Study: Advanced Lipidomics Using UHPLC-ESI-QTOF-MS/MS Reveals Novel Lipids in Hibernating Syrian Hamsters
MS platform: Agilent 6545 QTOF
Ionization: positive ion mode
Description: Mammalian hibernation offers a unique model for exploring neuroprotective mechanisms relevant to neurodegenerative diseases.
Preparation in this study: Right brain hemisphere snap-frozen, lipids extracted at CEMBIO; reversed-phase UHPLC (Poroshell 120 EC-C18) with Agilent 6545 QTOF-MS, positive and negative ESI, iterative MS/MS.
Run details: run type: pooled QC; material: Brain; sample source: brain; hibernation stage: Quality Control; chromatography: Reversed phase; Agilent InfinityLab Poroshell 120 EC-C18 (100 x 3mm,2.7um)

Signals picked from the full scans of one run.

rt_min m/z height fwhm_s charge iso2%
0.75 585.288 1.6e4 3 - -
0.75 201.934 1.5e4 3 - -
0.75 207.014 1.3e4 4 - -
0.75 629.315 1.1e4 3 - -
0.75 185.960 1.1e4 4 - -
0.77 137.046 9.5e4 5 1 -
0.77 136.940 2.3e4 4 - -
0.77 222.988 1.4e4 5 - -
0.77 321.131 1.1e4 4 1 -
0.77 116.071 9.4e3 6 - -
0.77 212.958 9.4e3 5 - -
0.79 123.055 5.3e4 4 1 -
0.79 156.042 1.1e4 7 1 10
0.80 202.180 1.0e4 4 - -
0.82 120.081 2.2e4 5 1 -
0.87 184.073 5.6e4 18 1 -
0.89 316.212 6.2e4 4 1 2
0.95 175.119 9.0e4 28 1 1
1.04 430.244 3.1e4 5 1 -
1.07 473.266 1.1e6 5 1 4
1.07 415.212 1.5e5 5 1 4
1.07 156.077 1.9e4 39 - -
1.09 432.238 6.2e4 4 1 4
1.09 119.090 2.4e4 210 1 -
1.12 110.071 1.6e4 40 - -
1.14 300.199 9.2e3 5 2 -
1.15 599.390 2.1e4 5 1 8
1.42 227.175 9.3e3 195 - -
1.50 244.263 2.4e4 5 1 2
1.64 372.311 1.3e4 5 - -
1.65 304.286 2.8e4 5 - -
1.65 570.282 2.4e4 5 1 7
1.70 118.087 4.4e5 210 - -
1.74 431.348 2.3e4 6 1 5
1.74 355.284 1.2e4 6 1 -
1.77 225.131 1.0e4 164 - -
1.87 224.128 6.9e4 163 - -
1.87 222.112 3.7e4 162 1 -
1.95 568.339 1.5e4 5 1 -
1.97 494.324 3.2e4 8 1 6
1.99 340.259 1.2e4 252 - -
2.02 544.340 2.2e4 5 1 -
2.02 448.343 1.9e4 5 1 7
2.02 431.348 1.2e4 5 - -
2.05 526.293 4.0e4 5 1 5
2.10 288.290 2.4e5 5 1 2
2.10 568.340 1.2e5 5 1 5
2.12 502.293 3.7e4 5 1 4
2.15 465.355 1.1e4 6 1 6
2.17 544.340 2.4e5 5 1 4
2.17 602.393 1.3e4 5 1 -
2.17 566.322 1.1e4 5 1 -
2.19 526.294 2.7e5 4 1 4
2.19 548.275 3.6e4 4 1 5
2.19 570.256 1.2e4 5 1 5
2.19 342.300 1.0e4 5 - -
2.20 272.295 1.1e4 8 1 -
2.24 520.339 3.2e4 5 1 5
2.24 524.294 2.0e4 7 - -
2.25 502.293 2.2e5 5 1 4
2.25 524.277 3.0e4 4 1 -
2.25 546.259 1.3e4 7 1 -
2.30 341.248 2.0e4 17 1 -
2.32 317.247 1.8e4 5 1 -
2.34 491.370 1.6e4 7 1 7
2.34 433.317 1.3e4 7 1 6
2.40 400.342 7.8e4 5 1 -
2.40 368.316 1.4e4 6 1 5
2.42 496.340 2.3e5 4 1 4
2.42 518.322 1.3e4 4 1 -
2.44 402.357 1.2e4 7 1 -
2.44 332.317 1.0e4 6 1 -
2.45 317.248 3.6e4 6 1 3
2.52 288.290 2.4e5 5 1 2
2.52 454.293 1.4e4 5 1 5
2.54 300.290 1.6e4 7 1 -
2.55 922.010 3.9e4 492 - -
2.59 426.358 6.9e4 5 1 5
2.59 412.390 1.0e4 5 1 -
2.60 522.356 2.0e5 4 1 4
2.60 580.408 1.9e4 4 1 7
2.60 544.337 1.5e4 4 1 -
2.62 496.341 2.3e6 5 1 3
2.62 554.394 2.7e5 4 1 4
2.62 518.322 1.8e5 5 1 4
2.62 104.107 2.3e4 6 - -
2.62 600.325 9.3e3 4 1 5
2.65 528.308 1.2e4 5 1 -
2.70 454.293 1.2e5 5 1 4
2.70 480.308 4.2e4 6 1 5
2.70 476.275 2.1e4 5 1 -
2.70 410.374 1.5e4 6 1 -
2.70 498.256 1.0e4 5 1 -
2.77 530.324 1.1e4 5 1 -
2.79 522.357 9.8e5 5 1 4
2.79 580.409 6.1e4 4 1 5
2.79 544.338 5.3e4 4 1 5
2.79 104.107 2.3e4 6 1 -
2.80 348.289 2.0e4 4 1 3
2.80 406.342 1.9e4 5 1 -
2.84 572.371 1.1e4 5 1 10
2.87 480.309 2.3e5 5 1 3
2.87 502.290 3.4e4 5 1 -
2.87 524.272 1.3e4 5 1 -
2.87 583.324 9.3e3 4 1 -
2.92 530.324 4.7e4 4 1 6
2.92 526.314 2.7e4 6 1 6
2.97 425.266 1.4e4 4 1 -
2.97 420.311 1.3e4 4 1 5
3.00 316.321 2.0e5 5 1 2
3.00 493.386 1.3e4 5 1 5
3.07 401.266 1.0e4 5 1 -
3.07 370.332 1.0e4 4 1 5
3.07 467.384 9.4e3 4 - -
3.09 438.298 4.6e4 5 1 -
3.09 460.280 9.3e3 4 1 -
3.19 300.290 2.7e4 5 1 -
3.22 464.314 1.1e5 5 1 4
3.22 486.295 1.6e4 5 1 5
3.27 524.371 4.2e4 5 1 5
3.28 428.374 4.2e4 5 1 -
3.28 430.389 1.1e4 8 1 4
3.37 326.305 4.8e4 6 1 -
3.37 482.324 3.2e4 5 1 4
3.37 384.358 2.3e4 6 1 -
3.40 454.389 1.1e4 5 1 7
3.42 353.266 2.0e4 4 - -
3.43 316.321 1.2e5 5 1 2
3.47 524.372 3.8e5 4 1 4
3.47 546.353 1.9e4 5 1 -
3.47 104.107 1.3e4 5 - -
3.47 582.423 1.0e4 4 1 11
3.48 508.340 1.2e4 5 1 5
3.55 482.325 3.5e5 5 1 3
3.55 504.306 4.9e4 5 1 5
3.55 331.284 4.2e4 4 1 -
3.55 526.288 2.1e4 5 1 5
3.55 313.274 1.4e4 4 1 -
3.55 348.311 9.5e3 4 1 -
3.57 550.387 4.0e4 5 1 6
3.57 727.601 1.0e4 7 1 11
3.58 353.266 4.6e4 7 1 -
3.65 508.339 3.4e4 5 1 5
3.90 466.329 7.2e4 4 1 4
3.90 488.311 1.3e4 4 1 -
3.93 444.380 9.9e4 5 1 4
4.20 381.297 3.9e4 5 1 -
4.30 497.395 2.5e4 4 1 7
4.32 456.369 1.0e4 4 1 -
4.33 381.298 9.7e4 7 1 3
4.33 359.316 4.1e4 5 1 5
4.33 391.284 3.4e4 6 1 -
4.33 376.342 1.5e4 6 1 -
4.33 341.305 1.2e4 5 1 -
4.33 149.023 1.1e4 6 1 -
4.33 739.606 1.0e4 7 1 12
4.37 449.337 1.2e4 49 1 -
4.42 371.316 2.1e4 7 1 4
4.67 222.112 1.9e4 174 - -
4.75 368.425 2.4e4 54 - -
4.78 111.092 1.4e4 336 - -
4.98 338.342 2.8e4 5 1 -
5.20 776.579 1.4e4 7 1 12
5.20 792.574 1.1e4 15 1 12
5.28 102.128 2.6e4 174 - -
5.43 534.499 1.1e4 6 1 7
5.53 657.235 2.6e4 6 1 7
5.53 941.476 1.3e4 7 2 -
5.53 952.467 9.1e3 7 2 -
5.65 440.410 1.3e4 5 1 5
5.72 534.499 9.0e3 6 1 6
5.80 429.373 2.8e4 6 1 -
5.85 623.503 1.0e4 6 1 13
5.93 675.543 1.1e4 6 1 13
6.03 599.504 8.1e4 6 1 9
6.03 881.515 3.1e4 6 1 14
6.03 859.533 2.5e4 6 1 16
6.03 903.496 1.4e4 6 1 14
6.15 625.519 4.2e4 7 1 10
6.15 885.548 2.0e4 7 1 12
6.15 907.530 1.8e4 7 1 15
6.17 878.569 3.3e4 6 1 17
6.18 936.622 1.0e4 5 1 18
6.20 1568.863 9.4e3 6 1 39
6.22 808.512 1.2e4 14 1 -
6.23 589.461 8.6e4 7 1 9
6.23 531.408 1.7e4 7 1 9
6.23 599.503 1.1e4 7 1 14
6.30 804.553 1.3e4 10 1 16
6.32 836.524 2.9e4 6 1 16
6.32 834.528 1.9e4 14 1 -
6.38 854.570 4.6e4 7 1 14
6.38 744.598 1.0e4 6 1 15
6.38 726.588 8.9e3 6 1 -
6.50 139.123 1.1e4 312 - -
6.51 125.107 2.0e4 365 - -
6.53 780.553 1.6e4 8 1 15
6.55 812.523 1.7e4 7 1 14
6.61 728.604 3.9e4 7 1 10
6.61 750.585 1.5e4 7 1 16
